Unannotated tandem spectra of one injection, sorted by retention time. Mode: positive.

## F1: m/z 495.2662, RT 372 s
467.2709=7; 450.2614=8; 449.2597=14; 431.2477=8; 415.2163=3; 395.2150=3; 311.2620=13; 185.0751=3; 184.0741=100; 155.0124=3; 125.0021=8; 87.1039=4; 86.0955=5; 81.0718=5

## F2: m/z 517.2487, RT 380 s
517.2471=21; 461.2137=16; 460.2119=100; 459.2397=5; 458.2352=5; 457.2338=31; 442.2056=10; 363.2381=7; 362.2363=16; 262.9218=5; 146.9830=8; 104.1061=20

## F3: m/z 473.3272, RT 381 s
473.3207=25; 471.3036=8; 361.0500=5; 306.2815=100; 302.8477=5; 107.0925=5

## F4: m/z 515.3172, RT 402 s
515.3142=10; 485.7779=4; 479.3333=2; 478.3317=3; 478.2638=1; 461.2534=1; 460.2524=12; 459.2492=100; 359.1817=1; 313.2772=6; 146.9829=3; 105.1103=2; 104.1079=47; 86.0974=2

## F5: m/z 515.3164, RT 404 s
515.3129=9; 486.2821=2; 485.7803=2; 479.3322=1; 478.3307=6; 462.2245=2; 460.2526=11; 459.2485=100; 359.1804=1; 313.2741=6; 146.9815=4; 105.1109=2; 104.1078=54; 86.0975=4

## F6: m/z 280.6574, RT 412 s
258.0435=8; 216.9784=25; 210.9708=20; 198.9667=9; 184.0743=100; 162.9455=11; 141.0285=10; 139.0318=9; 136.9315=31; 131.0034=20; 125.0001=26; 112.9926=19; 104.1082=41; 86.0982=19

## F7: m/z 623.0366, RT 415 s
623.0319=100; 559.0250=4; 558.0164=24; 541.0123=6; 540.0067=69; 477.9915=24; 475.9925=10; 457.9861=5; 455.9850=10; 415.9749=7; 413.9779=7; 393.9697=13; 331.9528=5; 289.9458=3

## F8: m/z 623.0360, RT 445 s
623.0327=100; 559.0239=4; 558.0162=24; 541.0076=9; 540.0064=75; 477.9900=31; 475.9925=14; 455.9899=10; 415.9744=7; 413.9780=10; 393.9706=12; 351.9623=5; 331.9539=6; 289.9412=4

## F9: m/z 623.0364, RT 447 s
623.0308=100; 559.0178=4; 558.0148=22; 541.0085=10; 540.0060=74; 478.9985=4; 477.9913=26; 475.9973=17; 455.9875=13; 415.9741=9; 413.9768=7; 393.9707=13; 351.9635=5; 331.9537=5

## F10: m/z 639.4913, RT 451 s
639.4889=29; 377.2477=2; 376.2464=10; 375.2421=56; 361.2252=1; 359.2393=3; 358.2365=22; 357.2320=100; 341.2289=2; 340.2243=13; 339.2219=64; 322.2148=1; 321.2106=11

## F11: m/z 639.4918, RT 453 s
639.4871=25; 377.2451=2; 376.2466=12; 375.2425=50; 361.2257=1; 359.2354=3; 358.2349=23; 357.2316=100; 341.2228=2; 340.2249=13; 339.2215=61; 322.2146=2; 321.2109=7

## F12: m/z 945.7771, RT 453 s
646.5101=2; 645.5032=3; 644.4846=3; 643.4841=8; 642.4949=6; 641.4927=18; 640.4905=16; 639.4874=6; 358.2331=1; 357.2330=2; 347.2483=3; 346.2412=21; 345.2384=100; 323.2582=2

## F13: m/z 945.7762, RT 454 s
646.5089=3; 645.4996=4; 644.4816=3; 643.4833=5; 642.4972=6; 641.4933=19; 640.4903=18; 639.4885=6; 361.2235=1; 357.2309=1; 347.2454=2; 346.2419=19; 345.2389=100; 323.2545=3

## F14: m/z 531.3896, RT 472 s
531.3860=100; 471.1479=5; 175.0375=9

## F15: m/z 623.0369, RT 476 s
623.0319=100; 558.0167=28; 541.0074=7; 540.0067=76; 477.9903=27; 475.9931=18; 455.9867=16; 415.9721=10; 413.9771=8; 393.9721=16; 353.9532=4; 351.9604=6; 331.9554=6; 289.9453=4

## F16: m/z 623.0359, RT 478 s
623.0314=100; 558.0178=25; 541.0117=12; 540.0060=82; 478.9910=6; 477.9915=28; 475.9965=16; 457.9869=5; 455.9895=12; 415.9733=11; 413.9772=11; 393.9724=16; 351.9603=5; 331.9547=5

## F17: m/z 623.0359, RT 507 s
623.0328=100; 558.0170=25; 541.0081=14; 540.0068=81; 477.9883=26; 475.9959=12; 457.9832=4; 455.9865=10; 415.9725=11; 413.9793=9; 393.9726=11; 353.9592=5; 331.9545=8; 289.9442=4

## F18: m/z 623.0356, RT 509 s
623.0327=100; 558.0164=20; 541.0103=7; 540.0063=70; 477.9892=25; 475.9943=17; 457.9836=4; 455.9872=12; 415.9713=6; 413.9756=7; 393.9695=12; 351.9606=6; 331.9545=4; 289.9443=5

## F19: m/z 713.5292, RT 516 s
419.2605=4; 418.2553=17; 417.2520=68; 403.3151=3; 401.2421=6; 400.2461=26; 399.2425=100; 397.2244=12; 395.2247=3; 381.2299=7; 338.2785=8; 337.2742=11; 82.9464=14; 80.9479=7

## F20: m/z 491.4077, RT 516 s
389.2584=22; 371.2459=34; 357.2344=21; 353.2375=31; 339.2201=16; 335.2671=20; 334.7625=63; 334.2626=100; 325.7591=40; 325.2569=64; 316.7544=48; 316.2520=85; 247.2395=17; 195.1312=13

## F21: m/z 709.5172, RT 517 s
417.2526=84; 409.2267=8; 400.2458=13; 399.2431=100; 397.2259=12; 396.2362=7; 395.2294=26; 395.1797=10; 381.2284=6; 357.2281=6; 338.2719=8; 337.2724=41; 82.9458=17; 80.9488=40

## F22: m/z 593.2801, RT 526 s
593.2760=100; 534.2595=9; 533.2545=9; 426.2931=8

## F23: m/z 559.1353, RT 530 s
559.1320=100; 357.0704=6; 281.0725=2; 281.0484=2; 227.0405=3; 225.0627=5; 184.8919=2; 90.9769=2

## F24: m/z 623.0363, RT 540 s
623.0321=100; 558.0172=23; 541.0075=13; 540.0059=75; 478.9954=4; 477.9881=31; 475.9926=15; 457.9828=5; 455.9884=11; 415.9738=10; 413.9751=9; 393.9701=16; 353.9571=4; 331.9559=7

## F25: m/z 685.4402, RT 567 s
685.4377=100; 357.1168=3; 196.8657=4; 184.8901=5

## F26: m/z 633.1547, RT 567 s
633.1491=100; 380.9724=3; 355.0760=3; 275.0931=4; 242.8513=4; 223.0941=4

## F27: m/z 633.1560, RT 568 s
633.1492=100; 357.0700=4; 356.0663=2; 355.0678=4; 342.7748=1; 304.8139=1; 299.0659=2; 287.0046=1; 286.0149=2; 271.1175=1; 226.0492=1; 224.0632=2; 184.8877=1; 80.9476=2

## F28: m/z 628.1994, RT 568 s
429.0906=15; 371.0990=19; 359.0313=24; 357.0717=22; 356.0681=34; 355.0699=100; 300.0620=9; 299.0601=45; 287.0048=15; 285.0121=20; 281.0478=13; 225.0561=12; 224.0633=11; 223.0641=43

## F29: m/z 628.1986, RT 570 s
371.1020=28; 359.0329=46; 357.0695=36; 356.0683=55; 355.0707=92; 341.0198=25; 299.0615=69; 285.0123=35; 281.0485=23; 225.0462=30; 224.0670=34; 223.0634=100; 167.0556=19; 73.0489=24

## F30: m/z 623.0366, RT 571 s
623.0333=100; 558.0171=19; 541.0083=12; 540.0078=84; 477.9923=26; 475.9953=16; 457.9837=5; 455.9871=14; 415.9728=10; 413.9783=9; 393.9682=10; 331.9567=7; 289.9447=5; 269.9417=6

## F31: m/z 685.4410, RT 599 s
685.4323=100; 345.1232=6; 291.2385=6; 218.9233=5; 197.1143=5; 184.8876=8; 80.9490=6

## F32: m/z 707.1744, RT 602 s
707.1661=100; 607.3914=5; 551.3358=7; 431.0820=8; 429.0924=6; 404.7428=5; 373.0991=6; 356.0772=7; 285.0083=4; 209.0788=4; 200.9529=5; 184.8918=4; 107.9697=4; 80.9483=10

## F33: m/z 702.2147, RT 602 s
700.6062=14; 430.0829=17; 429.0913=21; 372.1096=29; 371.1006=22; 359.0324=49; 357.0720=29; 356.0700=23; 355.0688=100; 341.0200=22; 299.0626=40; 297.0816=19; 285.0062=15; 223.0633=42

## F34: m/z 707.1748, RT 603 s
707.1688=100; 431.0869=2; 359.0262=2; 357.0692=7; 356.0713=4; 355.0699=4; 343.0132=2; 301.0613=2; 299.0666=2; 285.0093=2; 224.0651=2; 223.0668=3; 149.0471=2; 73.0498=2

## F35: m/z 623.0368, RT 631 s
623.0306=100; 558.0187=27; 541.0126=8; 540.0057=77; 477.9901=29; 475.9953=14; 457.9820=4; 455.9906=16; 415.9721=11; 413.9755=10; 393.9692=13; 331.9529=6; 290.9299=5; 289.9429=4

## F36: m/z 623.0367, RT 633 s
623.0311=100; 558.0185=26; 541.0076=10; 540.0079=79; 477.9890=26; 475.9969=17; 457.9853=5; 455.9886=11; 415.9719=10; 413.9771=11; 393.9713=16; 351.9595=5; 331.9560=5; 289.9442=5

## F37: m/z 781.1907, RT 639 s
781.1854=100; 446.1279=4; 430.0849=4; 373.0943=4; 372.0972=5; 371.1017=9; 359.0387=4; 357.0673=10; 356.0776=6; 355.0793=9; 301.0632=6; 299.0589=5; 285.0119=4; 167.0592=4

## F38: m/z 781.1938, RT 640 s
781.1863=100; 430.0875=4; 373.0984=5; 372.1072=8; 371.1009=6; 360.0304=4; 359.0359=3; 357.0657=11; 356.0688=9; 355.0699=7; 299.0599=6; 297.0868=4; 295.1494=3; 281.0493=3

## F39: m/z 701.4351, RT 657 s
701.4308=100; 671.3790=5; 468.9925=6; 363.1732=6; 355.0689=5; 351.1451=5; 283.1033=7; 226.9515=4; 216.9255=9; 200.9539=5; 198.8600=7; 158.9646=7

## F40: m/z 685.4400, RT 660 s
685.4341=100; 683.5759=4; 610.4010=4; 519.2551=4; 410.8737=4; 330.8435=8; 226.9505=4; 218.9199=7

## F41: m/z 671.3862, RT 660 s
671.3824=100; 551.1975=5; 349.1728=5; 284.8216=7; 283.1146=5; 237.1086=5; 217.0493=5; 216.9209=7; 200.9583=7; 90.9799=12; 82.9463=6

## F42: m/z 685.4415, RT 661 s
683.3425=80; 336.9908=49; 287.9676=50; 276.8199=46; 239.1170=46; 216.9222=100

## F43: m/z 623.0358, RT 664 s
623.0309=100; 558.0157=32; 541.0069=11; 540.0078=83; 478.9879=8; 477.9904=27; 475.9966=21; 457.9868=9; 455.9889=17; 415.9716=10; 413.9799=14; 393.9708=21; 289.9447=6; 90.9788=5

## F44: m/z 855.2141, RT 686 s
855.2077=100; 448.1115=9; 431.0849=8; 430.0897=12; 373.0978=13; 372.1000=12; 371.1029=22; 359.0460=8; 358.0679=10; 357.0647=15; 356.0757=20; 355.0695=30; 299.0663=15; 226.9506=12

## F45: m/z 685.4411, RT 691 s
685.4361=100; 683.4330=4; 491.0492=5; 319.2576=5; 281.1374=4; 237.1048=4; 226.9518=10; 216.9237=24; 198.0246=5; 196.8634=5; 175.0372=4; 158.9645=11

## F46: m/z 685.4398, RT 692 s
685.4357=100; 330.8453=5; 290.9044=5; 252.8793=6; 226.9498=7; 218.9268=7; 216.9247=6; 209.0776=4; 200.9509=5; 197.0887=4; 158.9657=4; 123.0420=4; 90.9763=4

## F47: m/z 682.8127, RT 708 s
477.0046=30; 423.2348=30; 420.8826=60; 410.8517=77; 365.0170=30; 354.8927=33; 345.0992=28; 344.8659=65; 226.9549=82; 218.9204=38; 216.9221=100; 208.8915=32; 175.9561=29; 123.1177=32

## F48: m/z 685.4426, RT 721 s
685.4352=100; 683.3788=3; 410.2145=4; 315.0445=4; 237.0013=4; 232.9381=6; 226.9520=16; 218.9217=6; 216.9245=17; 115.9686=3; 90.9771=7

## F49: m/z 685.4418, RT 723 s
683.6129=28; 639.5722=33; 520.2588=39; 412.8481=28; 276.8849=39; 243.9381=34; 226.9515=100; 218.9185=28; 216.9224=89; 200.9493=28; 193.0864=29

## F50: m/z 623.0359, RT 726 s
623.0337=100; 558.0216=24; 541.0082=7; 540.0040=69; 477.9860=19; 475.9942=17; 457.9853=5; 455.9850=11; 415.9725=9; 413.9810=13; 393.9681=6; 226.9530=9; 216.9243=9; 90.9759=7

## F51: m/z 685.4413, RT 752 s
685.4374=100; 343.2224=3; 280.9012=3; 243.9450=5; 226.9533=13; 218.9218=9; 216.9238=14; 181.0854=3

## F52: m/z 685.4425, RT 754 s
685.4327=100; 683.6207=3; 585.4705=4; 533.0074=4; 481.3586=3; 365.0110=4; 275.0576=3; 226.9541=21; 216.9242=17; 200.9515=6; 158.9634=5; 107.9676=7; 80.9485=4; 62.9827=4

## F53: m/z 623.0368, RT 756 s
623.0311=100; 558.0150=27; 541.0083=15; 540.0054=88; 477.9934=26; 475.9954=11; 455.9923=13; 415.9740=17; 413.9779=8; 226.9521=23; 216.9254=8; 158.9633=7; 90.9778=7; 80.9484=9

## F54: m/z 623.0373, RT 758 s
623.0324=100; 558.0152=20; 541.0148=5; 540.0067=62; 477.9950=20; 475.9938=10; 455.9894=8; 413.9842=9; 393.9702=11; 226.9521=7; 218.9161=6; 216.9248=12; 158.9665=6; 90.9759=6

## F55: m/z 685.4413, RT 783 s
685.4363=100; 410.8561=3; 362.9228=2; 352.8989=3; 342.8676=2; 284.9572=2; 226.9530=11; 218.9207=7; 217.9233=3; 216.9232=16; 200.9540=5; 158.9657=5; 90.9779=4; 80.9499=3

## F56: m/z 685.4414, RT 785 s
685.4371=100; 352.9024=3; 344.8624=2; 342.8684=2; 300.8143=2; 227.9579=3; 226.9525=24; 218.9236=5; 217.9298=3; 216.9240=18; 206.8944=3; 158.9651=5; 90.9763=6

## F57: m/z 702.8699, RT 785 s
700.6011=12; 434.7971=5; 430.9182=5; 362.9261=35; 337.1995=5; 294.9395=7; 280.9000=6; 227.9548=8; 226.9532=100; 216.9244=22; 213.0065=5; 200.9508=17; 158.9628=24; 80.9510=9

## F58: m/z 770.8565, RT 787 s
472.9057=5; 430.9152=6; 412.8547=5; 362.9258=45; 336.9312=6; 320.8601=5; 294.9413=13; 243.9408=6; 226.9513=100; 216.9232=6; 214.9827=5; 213.0055=6; 200.9505=10; 158.9647=14

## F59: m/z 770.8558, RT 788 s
498.9022=3; 432.8371=5; 430.9138=25; 363.9355=3; 362.9273=39; 294.9368=3; 292.9602=3; 227.9580=5; 226.9518=100; 218.9171=3; 216.9219=9; 200.9534=9; 158.9659=10; 90.9770=6

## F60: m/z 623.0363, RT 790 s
623.0329=100; 558.0185=14; 541.0135=14; 540.0049=76; 477.9910=27; 475.9928=8; 455.9892=12; 415.9698=11; 393.9709=14; 331.9518=7; 226.9520=54; 216.9240=31; 158.9640=20; 90.9770=9

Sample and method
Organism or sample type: Homo sapiens
Mass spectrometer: maXis
Study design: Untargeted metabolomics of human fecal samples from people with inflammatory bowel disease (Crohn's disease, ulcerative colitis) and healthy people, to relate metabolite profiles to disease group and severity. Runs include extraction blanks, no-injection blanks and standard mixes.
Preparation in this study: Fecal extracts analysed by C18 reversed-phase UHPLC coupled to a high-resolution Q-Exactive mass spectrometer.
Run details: material: feces; clinical group: Crohn's disease
Project: IBD Severity Part 2 Human Samples
Repository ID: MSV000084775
